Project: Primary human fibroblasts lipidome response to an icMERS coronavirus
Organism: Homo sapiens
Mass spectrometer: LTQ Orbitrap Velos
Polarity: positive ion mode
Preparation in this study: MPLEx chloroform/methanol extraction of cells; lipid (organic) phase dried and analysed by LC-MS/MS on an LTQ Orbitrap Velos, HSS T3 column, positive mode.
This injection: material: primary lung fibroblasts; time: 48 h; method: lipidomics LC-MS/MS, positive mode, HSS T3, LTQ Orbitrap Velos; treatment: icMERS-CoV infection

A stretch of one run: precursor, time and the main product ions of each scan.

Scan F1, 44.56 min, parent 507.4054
211.135 28
225.111 32
241.126 33
253.227 43
447.353 100
461.416 28
465.539 27
471.559 55
477.475 42
495.373 40

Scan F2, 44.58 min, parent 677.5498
125.000 6
184.073 100
185.077 30
186.078 12

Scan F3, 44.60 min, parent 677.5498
183.985 100
184.986 39
185.994 16
659.624 16

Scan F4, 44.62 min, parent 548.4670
421.420 11
460.521 12
472.308 18
479.262 16
503.362 13
512.053 14
522.936 21
530.551 100
531.480 43
540.116 16

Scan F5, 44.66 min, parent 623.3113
249.195 4
267.251 87
322.038 53
563.375 6
604.825 15
605.728 27
606.361 100

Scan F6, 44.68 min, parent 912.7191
545.256 18
649.860 23
652.661 100
750.695 15
753.705 14
793.539 24
826.629 18
853.860 20
870.711 15
894.590 28

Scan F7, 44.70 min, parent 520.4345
264.227 100
446.818 4
447.485 30
502.608 9
503.468 20

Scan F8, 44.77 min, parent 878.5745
591.520 13
697.808 14
698.731 15
717.492 17
791.548 100
792.558 63
793.753 53
819.779 14
860.693 23
861.841 17

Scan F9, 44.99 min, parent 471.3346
171.005 8
172.009 2
189.016 2
329.172 16
330.175 34
331.178 7
471.334 100

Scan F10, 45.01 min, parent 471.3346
270.255 20
271.237 23
329.269 43
330.225 100
331.307 28
412.913 15
439.424 14
453.525 57
454.319 20
462.669 15

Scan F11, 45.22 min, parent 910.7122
282.926 69
283.930 31
285.171 12
627.824 12
628.667 43
649.727 38
650.617 100
651.642 43
668.616 16
892.528 16

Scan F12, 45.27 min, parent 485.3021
312.384 9
330.378 10
359.205 13
371.369 10
415.475 10
425.247 33
429.298 21
466.665 18
467.538 100
468.483 56

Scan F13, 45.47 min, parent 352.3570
109.953 40
173.007 23
207.208 18
234.255 25
236.244 18
240.222 37
254.269 19
283.110 23
333.340 17
335.371 100

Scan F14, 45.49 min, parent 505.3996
161.019 7
270.113 8
462.429 6
464.475 10
469.545 13
470.470 7
486.820 12
487.544 100
488.397 26
496.801 33

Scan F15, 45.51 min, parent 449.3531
85.044 34
99.036 27
141.070 87
142.082 71
143.094 15
289.151 35
290.157 97
291.236 100
308.221 15
309.227 17

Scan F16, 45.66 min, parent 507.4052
225.130 11
253.060 9
271.035 9
447.487 12
448.350 11
449.479 8
451.439 8
489.425 100
490.502 15
495.411 7

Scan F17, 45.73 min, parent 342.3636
102.093 15
157.038 19
185.199 12
188.168 12
214.199 14
258.149 11
282.331 100
322.284 10
324.100 19
325.208 19

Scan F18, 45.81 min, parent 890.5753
421.354 27
528.354 22
630.760 69
707.629 22
749.526 31
770.614 33
813.710 38
827.716 25
831.660 57
872.817 100

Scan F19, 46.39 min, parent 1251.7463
884.804 38
885.779 100
886.793 41
1046.853 14
1047.850 74
1048.848 29

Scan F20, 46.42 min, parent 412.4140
100.075 12
109.101 4
171.004 11
189.016 22
301.141 100
338.377 13
393.429 7
394.404 51
412.416 14

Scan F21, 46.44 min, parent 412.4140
122.994 5
167.113 7
301.160 11
359.423 7
377.416 55
394.482 100
395.398 39

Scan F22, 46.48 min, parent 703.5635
183.989 100
184.985 27
185.995 11
685.612 13

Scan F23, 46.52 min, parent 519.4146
347.366 9
400.409 7
443.541 9
457.549 9
459.417 15
463.403 50
473.552 13
501.585 100
503.285 8
511.017 27

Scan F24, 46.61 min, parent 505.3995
191.106 10
253.209 12
301.273 10
393.360 8
449.732 10
459.501 11
486.541 31
487.533 100
488.556 9
496.901 26

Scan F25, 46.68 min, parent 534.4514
386.296 10
419.477 11
447.471 15
461.365 12
474.436 12
475.580 20
499.394 19
516.495 100
517.444 24
525.424 36

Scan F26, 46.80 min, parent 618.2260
150.167 13
544.751 16
555.510 14
558.447 25
559.505 19
582.667 19
599.751 100
600.737 96
601.587 62
610.069 21

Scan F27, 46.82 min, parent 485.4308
231.186 10
298.227 10
359.266 14
427.490 47
439.145 12
450.511 14
467.509 100
468.553 35
474.445 10
476.480 11

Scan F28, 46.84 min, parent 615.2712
239.221 51
240.276 17
241.272 20
340.020 10
341.173 10
342.044 22
596.796 10
597.684 44
598.384 100

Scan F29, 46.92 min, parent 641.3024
353.364 17
354.422 22
517.556 100
524.663 13
557.552 9
583.734 12
585.386 16
595.806 24
606.603 15
623.524 32

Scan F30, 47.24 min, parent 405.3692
125.110 8
195.055 6
247.103 6
261.196 7
275.150 7
279.349 7
293.261 100
294.341 13
387.434 40
388.427 9

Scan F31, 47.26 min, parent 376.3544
150.995 12
163.102 16
221.134 17
313.144 11
330.354 12
331.949 37
335.137 18
343.197 50
358.439 59
359.399 100

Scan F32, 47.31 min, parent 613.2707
239.242 64
327.342 12
339.994 30
594.933 15
596.135 100

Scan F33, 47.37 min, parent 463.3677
141.122 72
142.084 55
290.301 58
291.223 53
304.269 67
305.181 75
309.300 51
323.280 69
351.188 100
446.220 68

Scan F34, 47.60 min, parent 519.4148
311.264 11
339.330 9
461.467 14
474.960 10
483.522 11
484.741 10
500.822 13
501.665 100
502.534 10
507.876 17

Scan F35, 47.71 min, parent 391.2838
71.044 9
113.052 25
148.953 100
166.975 27
261.031 14
279.162 85

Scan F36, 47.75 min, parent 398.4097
156.093 18
199.015 13
272.207 11
299.244 100
340.388 19
362.439 18
363.349 17
368.393 14
380.431 59
381.450 59

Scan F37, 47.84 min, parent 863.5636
523.382 6
581.500 27
601.842 5
603.650 96
674.680 5
677.895 14
678.662 100
802.257 7
804.762 5
845.445 6

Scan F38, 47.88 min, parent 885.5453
282.959 100
603.571 54
625.573 67
643.628 7

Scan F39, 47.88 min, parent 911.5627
269.226 8
283.019 100
284.022 26
285.022 12
293.226 13
311.237 24
341.305 35
367.262 41
629.544 9
651.530 42

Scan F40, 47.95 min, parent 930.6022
287.097 35
469.455 86
470.468 60
483.515 67
484.440 100
569.507 6
649.535 8
653.704 6
666.391 5
886.582 5

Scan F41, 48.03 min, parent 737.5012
123.117 6
184.073 100
185.077 14
198.149 6
340.320 16
552.507 28
596.479 11

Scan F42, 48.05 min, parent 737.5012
184.000 7
551.599 12
552.581 100
596.519 16

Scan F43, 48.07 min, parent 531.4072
111.034 8
167.113 4
185.118 4
273.114 43
291.129 30
345.233 100
475.337 5
513.385 45

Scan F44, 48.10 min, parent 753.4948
184.084 93
389.344 31
655.811 54
671.445 30
680.594 33
693.694 67
694.652 100
695.800 84
735.009 50
735.759 78

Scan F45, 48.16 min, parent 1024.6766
264.248 4
520.653 69
538.645 12
682.685 8
700.673 5
844.816 19
862.771 12
1006.796 100

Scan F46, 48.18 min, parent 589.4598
249.141 15
327.305 17
339.398 46
341.377 44
353.331 15
515.589 23
530.728 23
531.582 64
570.619 20
571.539 100

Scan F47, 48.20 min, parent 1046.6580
884.716 100
885.676 30

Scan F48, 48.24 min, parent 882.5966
287.042 64
305.011 16
391.431 11
436.384 16
577.713 100
596.448 12
788.897 13
824.714 16
863.235 22
864.713 24

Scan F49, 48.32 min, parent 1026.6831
520.724 9
521.615 26
522.534 20
702.738 5
844.788 6
846.616 8
864.866 11
1008.148 9
1008.866 100

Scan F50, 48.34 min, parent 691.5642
125.000 6
184.073 100
185.077 27
186.077 12

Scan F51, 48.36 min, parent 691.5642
184.012 100
185.017 32
186.026 15
673.679 18

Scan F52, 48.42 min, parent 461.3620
85.032 33
99.053 36
113.067 11
141.063 71
148.961 11
155.069 64
289.113 100
303.140 81
307.199 38
321.226 31

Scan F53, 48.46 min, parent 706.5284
125.000 6
184.073 100
185.077 26
186.077 11

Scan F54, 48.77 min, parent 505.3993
149.033 8
299.271 9
321.170 8
383.312 7
445.438 10
447.490 37
463.387 7
487.573 100
488.488 23
496.978 48

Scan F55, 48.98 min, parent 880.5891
184.052 13
695.561 4
728.551 5
793.622 100
794.662 13
822.124 11
822.910 8
830.689 5
862.915 19
863.684 6

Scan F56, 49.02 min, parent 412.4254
300.313 15
301.258 21
310.344 4
377.402 9
394.405 100
395.358 23
403.853 5

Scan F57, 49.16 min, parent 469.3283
170.995 11
227.125 11
326.406 12
329.188 33
381.466 11
409.392 37
413.427 8
427.409 8
452.510 100
460.809 16

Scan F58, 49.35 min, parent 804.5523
184.020 100
744.637 12
745.616 10

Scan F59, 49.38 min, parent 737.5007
184.073 100
185.076 10
299.143 34
317.153 8
327.174 22
345.186 6
549.312 7
554.489 26
605.379 8
639.439 64

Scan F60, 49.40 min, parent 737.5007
184.099 11
185.106 4
482.539 19
483.542 22
551.822 6
552.645 56
639.560 100
678.608 49
679.587 47
719.614 6

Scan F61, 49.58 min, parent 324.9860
167.112 31
183.161 44
193.224 31
205.194 27
247.085 32
248.293 31
268.267 57
279.345 48
306.293 100
308.335 30

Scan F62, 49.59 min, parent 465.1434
149.045 29
150.043 8
151.041 8
342.016 24
343.014 48
344.015 89
360.028 20
361.025 41
362.026 100
432.086 41

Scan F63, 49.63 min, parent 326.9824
310.962 1
326.984 100

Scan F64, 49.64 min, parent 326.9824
155.188 8
158.010 8
175.042 13
197.095 7
225.203 9
239.280 12
251.120 100
267.160 23
308.324 21
309.309 39

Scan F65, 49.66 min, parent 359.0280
107.144 56
151.122 29
193.117 26
212.106 26
275.233 45
299.160 51
331.401 44
337.401 29
341.332 100
342.310 46

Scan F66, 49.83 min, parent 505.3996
175.043 5
251.215 6
265.330 14
439.717 6
447.532 20
449.447 5
459.560 11
473.544 6
477.562 12
487.450 100

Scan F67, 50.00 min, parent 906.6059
355.102 34
430.207 33
575.598 25
632.567 26
704.674 66
752.612 37
867.762 31
872.814 26
888.860 100
889.741 26

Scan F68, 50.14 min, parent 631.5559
163.106 20
175.086 17
267.223 17
271.279 15
289.228 26
290.204 20
345.317 65
346.315 100
347.297 21
556.631 24

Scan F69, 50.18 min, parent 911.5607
283.052 49
629.716 30
651.718 100
669.728 5

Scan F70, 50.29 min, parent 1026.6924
522.555 26
540.582 100
702.477 18
864.698 16

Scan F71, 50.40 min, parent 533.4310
417.414 12
437.431 7
457.651 6
475.479 8
476.838 7
491.596 7
497.969 12
515.527 100
516.565 17
525.040 14

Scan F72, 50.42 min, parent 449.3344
113.059 31
135.116 32
149.024 100
150.027 75
151.028 28
155.107 34
169.177 21
302.050 22
418.930 22
431.417 31

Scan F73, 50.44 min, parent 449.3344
98.988 21
141.062 64
142.050 70
289.071 19
290.130 78
291.120 100
309.172 24
413.465 20
431.468 85
433.126 42

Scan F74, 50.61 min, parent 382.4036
88.034 35
242.274 10
312.355 64
314.325 31
323.347 8
340.393 15
346.431 19
347.226 18
364.388 100
365.319 10

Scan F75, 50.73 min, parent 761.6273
183.917 100
185.054 18
576.631 14
620.687 6
703.675 9
743.870 7

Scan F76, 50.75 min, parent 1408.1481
703.749 90
704.688 100
705.649 19
718.725 4
886.799 47
887.753 71
888.721 17

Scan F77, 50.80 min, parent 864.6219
184.045 8
679.737 100
726.804 4
732.726 5
779.676 4
805.573 12
806.729 49
846.608 11

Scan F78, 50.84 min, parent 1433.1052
703.645 56
730.022 8
730.649 82
744.622 10
913.615 100

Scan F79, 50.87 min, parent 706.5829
184.073 100
185.077 32
186.077 24

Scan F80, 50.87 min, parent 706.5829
183.992 100
184.983 33
185.982 16
687.654 12
688.685 7

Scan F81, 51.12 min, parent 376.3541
123.134 13
220.090 9
252.187 12
296.320 11
313.326 19
316.293 11
341.276 11
358.334 100
359.432 21
360.171 14

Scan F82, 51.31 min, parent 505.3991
219.846 10
266.224 8
279.217 6
361.406 6
393.423 7
447.421 15
469.537 10
487.498 100
488.571 24
497.002 6

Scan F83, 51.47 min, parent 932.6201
286.951 100
486.676 21
523.592 19
551.465 20
593.554 48
649.504 32
654.026 31
655.730 62
731.845 25
915.561 54

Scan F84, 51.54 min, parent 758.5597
183.992 100
184.991 23
186.012 11
682.686 16
700.622 9

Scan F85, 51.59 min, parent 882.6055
184.087 100
310.151 37
339.184 21
552.368 27
773.779 21
784.781 25
795.672 55
822.950 31
864.585 94
865.716 23

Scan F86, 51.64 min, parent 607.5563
247.150 27
248.142 22
265.217 88
266.196 100
267.233 62
268.316 36
321.327 18
322.345 24
532.707 17
533.737 14

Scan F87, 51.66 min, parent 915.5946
371.398 17
469.490 25
655.668 100
897.941 6

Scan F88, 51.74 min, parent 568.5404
487.510 5
492.586 25
510.547 100
523.655 6
531.445 4
533.600 5
549.787 9
550.639 32
551.565 31

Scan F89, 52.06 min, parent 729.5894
183.969 95
545.597 4
546.502 17
669.557 15
670.531 100
711.657 14

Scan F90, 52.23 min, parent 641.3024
249.253 8
267.226 80
340.008 38
624.227 100

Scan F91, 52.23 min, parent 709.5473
184.073 100
185.077 37
186.077 31

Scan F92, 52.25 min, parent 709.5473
184.025 100
185.027 38
186.043 24

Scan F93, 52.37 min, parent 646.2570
147.137 26
268.147 20
304.293 39
333.281 20
343.409 39
360.393 35
364.233 83
627.897 100
628.939 91
629.722 54

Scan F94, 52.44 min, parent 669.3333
146.982 100
522.523 6
523.471 35
544.506 46
545.501 25

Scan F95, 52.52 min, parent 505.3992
363.415 8
445.428 8
446.691 9
447.540 12
449.442 10
459.542 11
469.732 10
485.072 8
487.651 100
497.116 18

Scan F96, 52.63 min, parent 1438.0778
705.779 11
706.699 92
707.669 26
720.688 12
732.682 100
733.678 39
746.699 13
747.728 5
915.700 13
916.768 14

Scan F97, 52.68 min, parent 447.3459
85.057 25
99.040 20
141.052 88
148.950 9
289.111 100
307.242 38
431.182 5

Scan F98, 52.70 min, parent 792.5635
605.730 13
606.702 20
607.636 100

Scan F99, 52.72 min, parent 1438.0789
705.755 24
706.669 70
720.704 8
732.672 100
733.665 14
746.687 12
915.724 34
916.745 13
1379.172 4

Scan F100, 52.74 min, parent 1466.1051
732.698 68
733.688 100
734.660 49
746.664 8
747.672 13
748.675 7
916.724 6
1407.172 5

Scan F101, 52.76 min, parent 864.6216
679.672 42
732.692 21
733.679 100
806.652 8

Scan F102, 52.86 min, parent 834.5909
184.021 100
185.017 18
186.059 7
649.654 6
747.642 34
775.681 5

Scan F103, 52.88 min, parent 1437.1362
703.642 4
704.683 9
705.687 42
732.615 100
733.680 9
746.622 8
915.679 72
916.763 10

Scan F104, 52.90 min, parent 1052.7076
309.289 8
548.733 55
566.708 16
571.450 7
710.714 10
728.910 8
872.860 10
890.747 8
1034.727 100
1035.342 9

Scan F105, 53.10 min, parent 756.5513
183.996 54
572.540 19
573.533 8
695.609 11
696.545 100
697.522 42

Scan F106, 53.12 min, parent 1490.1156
732.651 97
733.648 71
746.704 13
747.682 10
758.653 100
759.648 86
772.675 13
773.683 11
915.654 5
1432.151 9

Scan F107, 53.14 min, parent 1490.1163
732.606 89
746.624 12
758.605 100
772.627 13
915.659 5
941.663 5
1431.051 6

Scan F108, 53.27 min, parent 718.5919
184.003 100
184.958 10
576.658 10
577.606 35
699.679 5
700.736 8

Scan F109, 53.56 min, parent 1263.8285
606.629 23
612.475 17
613.864 20
701.852 22
955.838 23
957.123 56
970.859 46
972.705 100
1190.193 16
1245.972 42

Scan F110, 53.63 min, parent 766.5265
95.085 5
184.073 100
203.180 4
264.269 6
339.289 23
340.293 5
625.519 26
626.523 12

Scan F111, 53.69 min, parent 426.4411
259.153 9
296.217 8
304.075 9
314.137 10
366.342 24
370.381 23
383.771 13
384.423 26
408.443 68
409.455 100

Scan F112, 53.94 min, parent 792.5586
184.073 100
607.557 15
651.533 17

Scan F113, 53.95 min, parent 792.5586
184.056 18
605.726 14
606.745 25
607.718 100
650.936 4
651.687 61

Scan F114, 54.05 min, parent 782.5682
183.996 100
598.556 10
721.635 4
722.586 42
723.558 14

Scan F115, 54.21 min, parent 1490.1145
732.639 93
733.644 71
746.637 13
747.620 11
758.648 100
759.660 90
772.667 12
773.661 13
942.791 5
1432.171 6

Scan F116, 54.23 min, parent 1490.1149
732.685 89
746.737 11
758.689 100
772.718 13
915.763 5
941.687 6
1431.181 5

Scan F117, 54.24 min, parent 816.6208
125.000 4
184.073 100
185.077 6
631.565 13
675.532 14

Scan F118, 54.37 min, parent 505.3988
123.079 5
221.133 7
263.279 5
301.213 5
444.544 8
477.750 5
487.554 100
488.446 18
489.509 6
497.026 7
